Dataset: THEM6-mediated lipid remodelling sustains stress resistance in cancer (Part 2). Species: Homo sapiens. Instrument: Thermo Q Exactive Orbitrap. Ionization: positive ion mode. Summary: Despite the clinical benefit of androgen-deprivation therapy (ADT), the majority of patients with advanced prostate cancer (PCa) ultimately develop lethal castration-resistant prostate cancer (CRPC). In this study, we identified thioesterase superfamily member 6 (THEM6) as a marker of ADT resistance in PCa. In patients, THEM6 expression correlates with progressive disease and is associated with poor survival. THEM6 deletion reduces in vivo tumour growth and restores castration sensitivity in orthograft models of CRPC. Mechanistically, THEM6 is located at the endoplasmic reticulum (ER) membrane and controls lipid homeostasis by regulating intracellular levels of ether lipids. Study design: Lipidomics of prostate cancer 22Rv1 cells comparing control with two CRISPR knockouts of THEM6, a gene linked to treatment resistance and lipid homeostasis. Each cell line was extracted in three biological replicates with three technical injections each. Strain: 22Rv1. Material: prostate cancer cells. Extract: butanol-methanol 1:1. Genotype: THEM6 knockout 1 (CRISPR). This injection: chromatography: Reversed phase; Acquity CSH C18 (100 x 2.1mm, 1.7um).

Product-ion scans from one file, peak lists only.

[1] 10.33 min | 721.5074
# STRONG [over 25%]
59.0608
# MEDIUM [5 to 25%]
662.1271 550.2188 546.1799 499.4209 491.5237 368.0379 272.2119 245.1632 92.0637 54.0381

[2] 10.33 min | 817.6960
# STRONG [over 25%]
184.0735
# MEDIUM [5 to 25%]
185.0770
# WEAK [up to 5%]
186.0781 86.0966

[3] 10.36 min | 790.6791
# STRONG [over 25%]
184.0736
# WEAK [up to 5%]
186.0780 185.0771 86.0964

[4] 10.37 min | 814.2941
# STRONG [over 25%]
184.0735
# MEDIUM [5 to 25%]
185.0769
# WEAK [up to 5%]
86.0965

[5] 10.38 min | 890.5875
# STRONG [over 25%]
803.5577
# MEDIUM [5 to 25%]
827.9576 647.6935 507.9344 463.2141 432.6968 345.3454 109.8462

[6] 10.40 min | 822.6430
# STRONG [over 25%]
822.6431
# WEAK [up to 5%]
603.3884 505.4142 492.8233 303.1009 117.0244 112.9362

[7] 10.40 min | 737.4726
# STRONG [over 25%]
142.9483
# MEDIUM [5 to 25%]
617.5108
# WEAK [up to 5%]
600.6119 412.6631 301.3703 295.0177 261.7110 204.9392 197.9260 92.9380 74.0970 59.0494

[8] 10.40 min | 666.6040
# STRONG [over 25%]
326.5354 147.7712 120.6806 109.8574 91.3668 69.9339 50.9337

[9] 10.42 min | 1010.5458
# STRONG [over 25%]
912.5726 825.5283
# MEDIUM [5 to 25%]
903.2809 542.1814 349.0113 342.0761 322.1933 318.9017 299.1007 293.7817 126.9926 71.9870

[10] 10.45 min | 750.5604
# STRONG [over 25%]
88.1122
# MEDIUM [5 to 25%]
184.0735

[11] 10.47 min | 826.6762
# STRONG [over 25%]
184.0736
# MEDIUM [5 to 25%]
628.6035 543.9715 264.2690 262.2509 193.8601 119.1167

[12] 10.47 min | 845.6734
# STRONG [over 25%]
661.6115 186.0780 185.0769 184.0734
# MEDIUM [5 to 25%]
491.7454
# WEAK [up to 5%]
135.9697

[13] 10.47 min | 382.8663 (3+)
# STRONG [over 25%]
284.8891 266.8784 164.9302
# MEDIUM [5 to 25%]
262.9072 244.8956 142.9482
# WEAK [up to 5%]
382.8678 364.8552 346.8447

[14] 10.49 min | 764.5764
# STRONG [over 25%]
102.1279
# MEDIUM [5 to 25%]
707.8382 542.8213 505.0449 489.4933 276.2088 184.0734 142.9482
# WEAK [up to 5%]
146.9469 75.0253

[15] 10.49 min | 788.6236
# STRONG [over 25%]
184.0736
# MEDIUM [5 to 25%]
185.0772

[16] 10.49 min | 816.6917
# STRONG [over 25%]
184.0736
# WEAK [up to 5%]
185.0773

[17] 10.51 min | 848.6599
# STRONG [over 25%]
848.6579
# MEDIUM [5 to 25%]
663.6224
# WEAK [up to 5%]
471.9302 400.2403 365.3128 294.6953 115.0041 99.0325 60.9407

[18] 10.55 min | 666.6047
# STRONG [over 25%]
572.1807 282.4047 169.4511 103.9695 91.3662
# MEDIUM [5 to 25%]
68.3320 55.2288 51.0124

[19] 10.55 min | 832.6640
# STRONG [over 25%]
832.6650
# MEDIUM [5 to 25%]
184.0737
# WEAK [up to 5%]
782.0681 758.3321 758.1982 650.1307 594.9056 554.7451 380.3061 222.9914 192.9084 191.0866 111.1481

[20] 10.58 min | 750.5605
# STRONG [over 25%]
88.1122

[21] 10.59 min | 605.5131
# STRONG [over 25%]
605.5120 264.2686
# MEDIUM [5 to 25%]
390.8594 306.7663 282.2798 273.2805 265.2716
# WEAK [up to 5%]
312.3650 130.1705 115.0319 65.9528 63.9646 61.9454 60.0253

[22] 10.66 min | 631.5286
# STRONG [over 25%]
631.5287 263.2561
# MEDIUM [5 to 25%]
613.6055 265.2722 264.2642 262.2536
# WEAK [up to 5%]
545.9984 514.6199 131.0748 115.0657 111.0344

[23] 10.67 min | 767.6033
# STRONG [over 25%]
767.5967 265.2720 264.2688
# MEDIUM [5 to 25%]
605.6051 587.5908
# WEAK [up to 5%]
339.9626 283.2825 282.2798 261.9605 236.2377 205.8636

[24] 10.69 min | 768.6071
# STRONG [over 25%]
768.6025
# MEDIUM [5 to 25%]
433.7084 265.2728 264.2685
# WEAK [up to 5%]
708.1896 544.0579 454.2962 422.3470 323.3092 221.0837 182.0613

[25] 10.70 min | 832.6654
# STRONG [over 25%]
832.6668
# MEDIUM [5 to 25%]
184.0738 88.1121
# WEAK [up to 5%]
412.3221 336.8694 129.0507

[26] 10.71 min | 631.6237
# STRONG [over 25%]
263.2564 262.2528
# MEDIUM [5 to 25%]
631.6226 368.1053 281.2661 280.2642 250.2522 218.7543 177.9483 168.9275 166.9015 148.9686

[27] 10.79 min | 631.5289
# STRONG [over 25%]
631.5291
# MEDIUM [5 to 25%]
590.2444 262.2530 239.1252 155.8659 153.9503 86.9702
# WEAK [up to 5%]
74.0858

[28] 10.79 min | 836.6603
# STRONG [over 25%]
836.6575
# MEDIUM [5 to 25%]
184.0734
# WEAK [up to 5%]
705.7853 243.2232 132.8881

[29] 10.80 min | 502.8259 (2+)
# STRONG [over 25%]
404.8481 386.8373 284.8892 164.9302
# MEDIUM [5 to 25%]
368.8269 306.8705 266.8776 88.1122
# WEAK [up to 5%]
764.9179 544.2587 432.8473 404.9021 288.8610 202.7381

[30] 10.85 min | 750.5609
# STRONG [over 25%]
88.1122

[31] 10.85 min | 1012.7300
# STRONG [over 25%]
1012.7279
# WEAK [up to 5%]
306.2303 154.7663 111.2916 105.3311 74.7446

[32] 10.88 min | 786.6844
# STRONG [over 25%]
606.6180 184.0737
# MEDIUM [5 to 25%]
624.6307 302.3051 284.2951
# WEAK [up to 5%]
412.3992 339.9211 328.8366 173.0410 144.1174 137.1805 76.1043 74.9298

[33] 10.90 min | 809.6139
# STRONG [over 25%]
809.6086
# MEDIUM [5 to 25%]
497.3053 471.2464 200.9817 159.9657 130.1313
# WEAK [up to 5%]
75.9804

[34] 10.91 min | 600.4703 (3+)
# STRONG [over 25%]
415.2552 404.8481 386.8376
# MEDIUM [5 to 25%]
600.4703 177.1126 133.0860
# WEAK [up to 5%]
701.4171 529.5427 383.0968 382.8706 328.3076 319.8356 284.8901 264.2355 259.6112 251.1570 243.2594 229.5403 218.0820 181.3867 164.9290

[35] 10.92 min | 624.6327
# STRONG [over 25%]
606.6213 406.8106
# MEDIUM [5 to 25%]
508.7638 364.7859 340.3554 284.2961 204.8031 97.0740 76.0437 62.9175

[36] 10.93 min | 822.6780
# STRONG [over 25%]
184.0737
# MEDIUM [5 to 25%]
354.2707 262.2532
# WEAK [up to 5%]
571.3619 544.1779 469.3691 292.8116 227.2071 222.9573 211.7567 95.1227 65.9838 60.9646 60.9414

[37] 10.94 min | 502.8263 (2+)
# STRONG [over 25%]
404.8479 386.8374 368.8268 284.8890
# MEDIUM [5 to 25%]
306.8709 266.8777 164.9303 88.1123
# WEAK [up to 5%]
382.8677

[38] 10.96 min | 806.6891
# STRONG [over 25%]
264.2686
# MEDIUM [5 to 25%]
626.6185 381.9221 278.2837 252.2696 217.8490 118.0803 92.9277 92.8581

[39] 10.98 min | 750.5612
# STRONG [over 25%]
88.1122
# WEAK [up to 5%]
646.9445

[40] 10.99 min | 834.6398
# STRONG [over 25%]
474.3714 361.2742
# MEDIUM [5 to 25%]
398.9204 368.2451 357.0603 356.0686 355.0696 299.0638 266.3017 184.0746 113.0591 110.0853 109.9994 65.8869
